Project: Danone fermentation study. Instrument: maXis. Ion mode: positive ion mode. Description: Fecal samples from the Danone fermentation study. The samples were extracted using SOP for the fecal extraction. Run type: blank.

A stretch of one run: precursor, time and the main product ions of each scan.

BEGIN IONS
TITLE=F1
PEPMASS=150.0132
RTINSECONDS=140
77.0381 8
105.0324 100
106.0353 27
115.0336 8
118.0371 9
135.9823 13
150.0144 18
END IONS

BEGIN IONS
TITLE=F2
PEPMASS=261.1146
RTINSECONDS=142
105.0322 100
105.0480 58
131.9730 28
159.9737 23
168.0700 35
172.9758 22
189.0593 25
196.9189 43
197.0149 31
205.0178 30
223.0628 30
END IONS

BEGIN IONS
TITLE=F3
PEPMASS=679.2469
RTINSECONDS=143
337.1027 46
338.1075 13
365.0914 7
365.1364 100
366.1381 24
367.1475 5
END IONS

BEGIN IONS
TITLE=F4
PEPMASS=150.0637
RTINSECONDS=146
84.0775 13
105.0329 100
132.0035 9
132.1015 9
132.9722 17
144.9791 10
146.0248 7
150.0611 65
END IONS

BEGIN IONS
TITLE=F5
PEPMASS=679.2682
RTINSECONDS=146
337.1017 37
338.1126 11
365.1375 100
366.1366 26
END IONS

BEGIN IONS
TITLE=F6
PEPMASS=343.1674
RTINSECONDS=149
105.0328 33
106.0413 5
163.0752 100
164.0798 14
165.0784 6
341.1478 5
END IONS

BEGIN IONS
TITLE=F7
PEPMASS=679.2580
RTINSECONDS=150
337.1058 43
338.1087 6
339.1114 5
365.1349 100
366.1385 13
END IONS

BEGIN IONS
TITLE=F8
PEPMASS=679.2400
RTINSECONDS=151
337.1041 44
338.1058 14
365.1338 100
366.1389 27
END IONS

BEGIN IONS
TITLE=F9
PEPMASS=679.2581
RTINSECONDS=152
337.0068 4
337.1040 33
338.1053 11
365.1355 100
366.1391 19
END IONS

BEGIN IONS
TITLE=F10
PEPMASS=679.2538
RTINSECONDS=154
337.1046 75
338.1087 13
365.1360 100
366.1386 26
367.1439 7
END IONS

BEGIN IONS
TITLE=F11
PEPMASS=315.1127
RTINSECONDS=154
105.0338 11
149.0598 100
150.0624 16
END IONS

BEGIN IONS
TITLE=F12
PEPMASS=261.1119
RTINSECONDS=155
105.0320 81
138.0641 53
141.0228 37
171.0206 100
176.9827 70
179.1875 63
209.0199 63
235.8537 70
238.2285 37
254.9586 56
END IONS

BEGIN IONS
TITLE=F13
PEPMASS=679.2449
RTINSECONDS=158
337.1049 39
338.1080 7
339.1073 4
365.1372 100
366.1392 27
367.1411 7
END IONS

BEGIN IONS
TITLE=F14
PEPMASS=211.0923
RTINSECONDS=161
77.0351 5
81.0714 5
98.9802 5
105.0332 28
106.0439 8
109.1022 6
149.0594 100
150.0618 13
165.0907 5
173.0155 7
182.0049 7
186.9427 4
END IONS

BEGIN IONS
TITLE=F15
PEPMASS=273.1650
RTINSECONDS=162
99.9876 5
105.0331 13
136.1208 6
164.9408 10
170.9097 9
178.9396 7
188.9248 8
195.0643 7
203.1015 9
217.9297 10
242.9846 11
250.9146 9
262.9452 10
262.9818 11
273.1644 100
END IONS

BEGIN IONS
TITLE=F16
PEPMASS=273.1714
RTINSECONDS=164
105.0397 100
124.9893 48
149.0127 56
177.0038 48
207.0574 48
210.8976 56
212.9328 52
226.8953 46
227.9521 76
231.1176 44
246.9996 48
257.1738 48
269.0756 46
END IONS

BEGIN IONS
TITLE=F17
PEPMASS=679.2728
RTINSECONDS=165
337.1045 56
338.1069 13
365.1372 100
366.1389 19
END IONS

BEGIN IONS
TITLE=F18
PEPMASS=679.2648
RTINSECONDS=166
337.1048 71
338.1056 10
365.0872 4
365.1378 100
366.1392 23
END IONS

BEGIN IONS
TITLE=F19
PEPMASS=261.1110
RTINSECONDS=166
105.0120 11
107.0380 6
139.0211 7
139.0761 8
149.0548 6
162.1141 9
185.0178 6
197.0148 6
238.9805 7
250.1304 8
259.0919 9
261.1085 100
END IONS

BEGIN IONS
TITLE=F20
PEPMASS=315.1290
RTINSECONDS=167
105.0337 10
149.0591 100
150.0626 14
END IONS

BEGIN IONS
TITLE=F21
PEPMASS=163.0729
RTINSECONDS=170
80.9453 3
105.0337 28
116.9605 3
121.0220 4
139.9814 17
145.0871 4
151.0749 6
152.0769 3
163.0754 100
END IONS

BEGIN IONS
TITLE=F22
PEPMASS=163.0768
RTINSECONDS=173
93.0378 5
105.0016 7
105.0325 48
106.0380 5
132.0371 11
135.0053 5
138.9714 7
139.0055 6
163.0748 100
END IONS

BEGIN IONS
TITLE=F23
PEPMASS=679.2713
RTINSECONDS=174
337.1054 48
338.1049 8
365.1347 100
366.1399 21
367.1422 6
END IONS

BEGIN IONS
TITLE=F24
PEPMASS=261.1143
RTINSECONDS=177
105.0380 74
149.0621 53
156.9326 51
178.9993 34
179.0551 36
183.0394 49
189.1165 53
204.0617 100
219.0148 43
236.9813 43
242.0757 47
253.8920 45
254.9280 36
END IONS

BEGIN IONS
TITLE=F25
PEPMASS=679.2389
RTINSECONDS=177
337.0563 5
337.1068 72
338.1031 22
365.1350 100
366.1038 6
366.1413 23
367.1362 9
END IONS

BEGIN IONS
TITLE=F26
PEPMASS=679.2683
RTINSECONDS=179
337.1035 55
338.1128 15
365.1363 100
366.1371 27
367.1443 5
END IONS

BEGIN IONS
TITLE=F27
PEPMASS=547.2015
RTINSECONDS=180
149.0592 6
151.9822 5
233.0774 16
337.1032 100
338.1109 14
339.1024 6
END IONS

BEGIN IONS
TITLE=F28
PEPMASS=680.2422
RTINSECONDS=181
337.1056 45
338.1072 9
365.1351 100
366.1421 22
367.1410 5
END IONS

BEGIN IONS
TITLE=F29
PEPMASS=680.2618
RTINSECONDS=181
337.1061 58
338.1061 9
365.1358 100
366.1391 26
367.1361 4
END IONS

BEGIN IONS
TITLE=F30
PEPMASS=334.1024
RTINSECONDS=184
105.0346 6
149.0596 100
150.0635 8
END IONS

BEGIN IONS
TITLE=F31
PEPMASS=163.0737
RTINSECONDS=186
89.0582 7
100.9903 7
105.0343 70
119.9759 6
123.1167 5
126.9148 9
134.0656 6
139.9831 8
144.9887 6
149.0629 8
161.1017 5
163.0749 100
END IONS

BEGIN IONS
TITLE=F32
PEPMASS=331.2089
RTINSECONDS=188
105.0333 12
149.0361 5
149.0595 100
150.0592 8
151.0952 5
215.0253 4
307.0198 6
331.2076 37
END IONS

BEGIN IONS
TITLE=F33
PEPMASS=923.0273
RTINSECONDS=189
212.9169 8
229.9253 16
245.9373 16
246.9209 12
247.9325 25
250.9129 9
254.9713 9
256.9695 7
299.9269 12
319.9339 18
320.9197 9
321.9306 23
341.9405 12
431.9507 12
433.9395 14
451.9539 12
453.9492 28
454.9323 10
543.9539 9
545.9606 10
565.9622 32
566.9670 11
675.9678 8
677.9770 76
678.9727 12
789.9910 100
790.9974 25
807.9941 9
END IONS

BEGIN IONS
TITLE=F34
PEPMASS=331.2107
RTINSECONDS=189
105.0320 7
149.0589 100
150.0610 6
331.2096 55
END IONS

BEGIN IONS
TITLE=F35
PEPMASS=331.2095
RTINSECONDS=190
149.0594 100
150.0644 6
329.1919 8
331.2084 70
END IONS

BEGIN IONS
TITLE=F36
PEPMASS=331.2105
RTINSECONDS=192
105.0337 11
149.0591 100
150.0617 9
329.1931 6
331.2088 38
END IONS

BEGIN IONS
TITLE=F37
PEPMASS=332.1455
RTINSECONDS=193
105.0351 5
149.0590 100
150.0582 10
END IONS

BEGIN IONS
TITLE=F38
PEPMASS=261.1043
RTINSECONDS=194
119.0850 60
138.9904 67
139.0715 85
141.9924 70
149.0602 57
152.8880 100
156.9983 62
186.9853 75
219.9291 50
223.1351 62
225.0421 52
226.8729 45
233.0943 47
235.0092 57
238.9911 47
242.0910 52
254.9570 52
END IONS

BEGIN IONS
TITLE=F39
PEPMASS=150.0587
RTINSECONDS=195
87.0421 6
89.0559 8
95.0516 6
105.0341 100
106.0387 7
132.0061 11
132.1681 4
134.9764 5
140.0268 5
147.0070 8
150.0621 47
END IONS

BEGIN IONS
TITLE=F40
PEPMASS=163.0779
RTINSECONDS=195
79.0210 8
105.0326 100
128.0540 11
149.0581 7
END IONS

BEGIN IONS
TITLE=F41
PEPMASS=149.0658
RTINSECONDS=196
81.0553 15
105.0333 100
106.0963 12
122.0206 9
132.0032 18
END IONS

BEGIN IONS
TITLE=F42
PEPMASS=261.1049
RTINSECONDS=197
109.0281 9
109.0664 7
131.0729 6
157.0014 8
163.0755 7
167.0239 6
189.9218 12
193.0695 7
196.9377 10
213.9815 8
215.0249 5
215.2704 4
233.0248 5
239.0772 9
242.0260 6
243.9177 7
245.0477 5
247.0913 10
249.0011 6
261.1089 100
END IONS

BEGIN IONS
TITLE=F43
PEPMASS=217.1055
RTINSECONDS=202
105.0325 54
107.0399 9
160.9901 13
187.2408 5
194.0384 8
195.0137 5
195.0474 14
197.0129 42
198.0145 14
201.9694 12
209.0622 7
212.9470 5
215.0241 100
217.1039 72
END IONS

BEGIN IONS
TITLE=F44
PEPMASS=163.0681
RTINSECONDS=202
95.0140 13
105.0335 100
125.9874 12
138.9534 13
END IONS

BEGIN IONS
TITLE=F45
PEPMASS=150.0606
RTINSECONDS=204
90.9025 5
91.0543 8
105.0333 100
106.0344 7
END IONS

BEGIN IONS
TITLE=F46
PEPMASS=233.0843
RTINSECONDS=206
105.0337 100
106.0471 29
157.1041 19
163.1222 38
197.0176 35
197.1129 21
204.9343 23
205.0196 21
209.0642 24
217.9744 24
227.0168 22
227.9718 19
END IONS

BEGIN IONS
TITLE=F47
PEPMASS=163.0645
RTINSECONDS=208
84.9619 26
105.0299 100
117.9529 23
128.0953 20
137.0581 29
139.9839 19
148.0832 27
149.0604 22
151.0709 22
153.0379 31
160.0655 21
END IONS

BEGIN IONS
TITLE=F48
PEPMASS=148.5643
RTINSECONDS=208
105.0336 100
106.0375 6
132.0033 9
END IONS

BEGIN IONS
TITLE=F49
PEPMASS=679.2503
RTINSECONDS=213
152.0558 4
337.1045 59
338.1100 14
339.1088 5
365.1362 100
366.1409 15
427.1330 4
END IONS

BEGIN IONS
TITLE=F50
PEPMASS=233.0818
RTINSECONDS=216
99.9891 2
105.0336 11
119.0617 2
147.0581 1
151.0079 2
160.9874 2
164.9799 1
168.1537 2
168.9486 2
171.1205 1
179.1200 2
189.9978 2
193.0383 1
197.0145 1
198.0155 2
201.1012 2
204.9419 2
209.0621 2
211.0564 2
213.0455 2
213.9863 2
215.0234 7
218.0699 3
220.0335 3
220.9814 1
221.0603 2
227.0167 2
233.0779 100
END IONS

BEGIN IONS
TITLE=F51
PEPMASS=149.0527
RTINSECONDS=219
88.0145 6
103.9849 5
105.0322 100
106.0392 6
130.0914 8
142.8806 5
END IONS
